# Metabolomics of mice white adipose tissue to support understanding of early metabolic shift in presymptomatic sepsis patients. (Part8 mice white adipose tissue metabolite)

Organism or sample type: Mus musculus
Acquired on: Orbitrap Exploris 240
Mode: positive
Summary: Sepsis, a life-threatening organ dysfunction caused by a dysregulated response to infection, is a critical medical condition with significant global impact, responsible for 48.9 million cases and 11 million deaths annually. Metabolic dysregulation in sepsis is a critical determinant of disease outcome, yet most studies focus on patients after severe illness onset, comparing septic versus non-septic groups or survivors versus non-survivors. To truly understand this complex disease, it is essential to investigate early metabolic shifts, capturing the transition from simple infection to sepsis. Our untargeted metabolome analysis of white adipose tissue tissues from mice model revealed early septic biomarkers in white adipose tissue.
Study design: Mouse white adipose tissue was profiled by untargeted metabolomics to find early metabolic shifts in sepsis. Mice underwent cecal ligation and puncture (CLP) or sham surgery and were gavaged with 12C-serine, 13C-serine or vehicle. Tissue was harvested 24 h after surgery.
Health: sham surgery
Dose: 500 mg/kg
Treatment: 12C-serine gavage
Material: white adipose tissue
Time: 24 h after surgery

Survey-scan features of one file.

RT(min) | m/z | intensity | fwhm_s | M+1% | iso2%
1.01 | 378.858 | 8.8e4 | 3 | - | -
1.01 | 234.961 | 8.8e4 | 3 | - | -
1.01 | 166.986 | 7.2e4 | 4 | - | -
1.01 | 88.953 | 7.2e4 | 4 | - | -
1.01 | 247.916 | 7.1e4 | 4 | - | -
1.01 | 362.886 | 6.8e4 | 3 | - | -
1.01 | 506.778 | 6.7e4 | 3 | - | -
1.01 | 474.832 | 6.5e4 | 2 | - | -
1.01 | 120.981 | 6.3e4 | 4 | - | -
1.01 | 344.876 | 5.8e4 | 2 | - | -
1.02 | 72.081 | 3.5e5 | 4 | - | -
1.02 | 86.993 | 1.1e5 | 3 | - | -
1.06 | 115.037 | 1.2e5 | 3 | - | -
1.06 | 133.097 | 5.8e4 | 2 | - | -
1.06 | 314.850 | 5.5e4 | 3 | - | -
1.07 | 95.060 | 2.6e5 | 4 | - | -
1.07 | 261.037 | 1.7e5 | 4 | - | -
1.09 | 158.964 | 4.9e5 | 3 | - | -
1.09 | 304.894 | 2.8e5 | 3 | - | -
1.09 | 236.907 | 2.0e5 | 3 | - | -
1.09 | 147.113 | 1.4e5 | 4 | - | -
1.09 | 283.019 | 1.3e5 | 4 | - | -
1.09 | 142.948 | 1.2e5 | 2 | - | -
1.09 | 168.919 | 1.1e5 | 3 | - | -
1.09 | 140.068 | 9.7e4 | 3 | - | -
1.09 | 205.047 | 9.1e4 | 3 | - | -
1.09 | 298.187 | 6.8e4 | 3 | - | -
1.10 | 112.896 | 2.0e5 | 2 | - | -
1.10 | 120.966 | 9.1e4 | 3 | - | -
1.10 | 84.911 | 7.4e4 | 3 | - | -
1.11 | 80.948 | 2.1e5 | 3 | - | -
1.11 | 142.026 | 1.7e5 | 4 | - | -
1.11 | 275.053 | 1.1e5 | 4 | - | -
1.11 | 189.073 | 1.1e5 | 6 | - | -
1.11 | 243.026 | 7.1e4 | 5 | - | -
1.12 | 106.050 | 5.5e5 | 3 | - | -
1.12 | 76.039 | 2.7e5 | 3 | - | -
1.12 | 88.039 | 1.8e5 | 4 | - | -
1.12 | 169.986 | 1.7e5 | 2 | - | -
1.12 | 107.930 | 1.1e5 | 4 | - | -
1.12 | 98.984 | 1.0e5 | 4 | - | -
1.12 | 109.028 | 7.3e4 | 4 | - | -
1.12 | 97.028 | 5.7e4 | 4 | - | -
1.13 | 133.061 | 4.5e5 | 3 | - | -
1.13 | 148.004 | 3.1e5 | 3 | - | -
1.13 | 189.160 | 2.8e5 | 3 | - | -
1.13 | 108.011 | 2.3e5 | 3 | - | -
1.13 | 170.092 | 2.0e5 | 2 | - | -
1.13 | 134.045 | 2.0e5 | 3 | - | -
1.13 | 87.055 | 8.8e4 | 3 | - | -
1.13 | 181.071 | 8.2e4 | 3 | - | -
1.13 | 163.978 | 6.9e4 | 3 | - | -
1.13 | 167.091 | 6.4e4 | 8 | - | -
1.13 | 116.034 | 6.3e4 | 2 | - | -
1.13 | 127.022 | 5.8e4 | 3 | - | -
1.13 | 161.128 | 5.8e4 | 4 | - | -
1.14 | 310.935 | 5.8e5 | 3 | - | -
1.14 | 344.915 | 4.4e5 | 3 | - | -
1.14 | 346.912 | 4.1e5 | 3 | - | -
1.14 | 196.968 | 2.7e5 | 3 | - | -
1.14 | 251.037 | 2.2e5 | 3 | - | -
1.14 | 206.055 | 2.0e5 | 3 | - | -
1.14 | 113.000 | 1.7e5 | 3 | - | -
1.14 | 86.096 | 1.3e5 | 4 | - | -
1.14 | 273.969 | 1.2e5 | 2 | - | -
1.14 | 304.956 | 9.8e4 | 3 | - | -
1.14 | 109.076 | 7.4e4 | 3 | - | -
1.14 | 252.144 | 6.5e4 | 10 | - | -
1.14 | 222.029 | 5.7e4 | 3 | - | -
1.16 | 216.063 | 4.5e5 | 3 | - | -
1.16 | 198.053 | 1.2e5 | 3 | - | -
1.16 | 283.998 | 7.0e4 | 3 | - | -
1.16 | 185.071 | 5.8e4 | 5 | - | -
1.16 | 175.144 | 5.4e4 | 3 | - | -
1.17 | 90.055 | 5.8e5 | 3 | - | -
1.18 | 114.091 | 2.5e5 | 9 | - | -
1.18 | 101.071 | 1.5e5 | 5 | - | -
1.19 | 102.055 | 1.1e5 | 3 | - | -
1.20 | 120.102 | 4.0e5 | 3 | - | -
1.20 | 120.065 | 2.0e5 | 3 | - | -
1.20 | 132.066 | 8.8e4 | 3 | - | -
1.21 | 358.035 | 4.1e5 | 3 | - | -
1.21 | 348.006 | 3.1e5 | 3 | - | -
1.21 | 346.998 | 3.1e5 | 3 | - | -
1.21 | 88.076 | 2.6e5 | 3 | - | -
1.21 | 296.066 | 2.5e5 | 3 | - | -
1.21 | 76.076 | 1.5e5 | 3 | - | -
1.21 | 515.213 | 1.5e5 | 2 | - | -
1.21 | 348.995 | 1.2e5 | 3 | - | -
1.21 | 124.998 | 7.2e4 | 4 | - | -
1.21 | 328.073 | 6.1e4 | 3 | - | -
1.22 | 140.143 | 4.2e5 | 3 | - | -
1.22 | 73.969 | 3.8e5 | 8 | - | -
1.22 | 106.086 | 2.1e5 | 3 | - | -
1.22 | 135.081 | 2.0e5 | 3 | - | -
1.22 | 125.001 | 1.7e5 | 3 | - | -
1.22 | 102.055 | 9.6e4 | 3 | - | -
1.22 | 219.027 | 8.8e4 | 3 | - | -
1.22 | 198.124 | 8.8e4 | 3 | - | -
1.22 | 152.086 | 7.8e4 | 3 | - | -
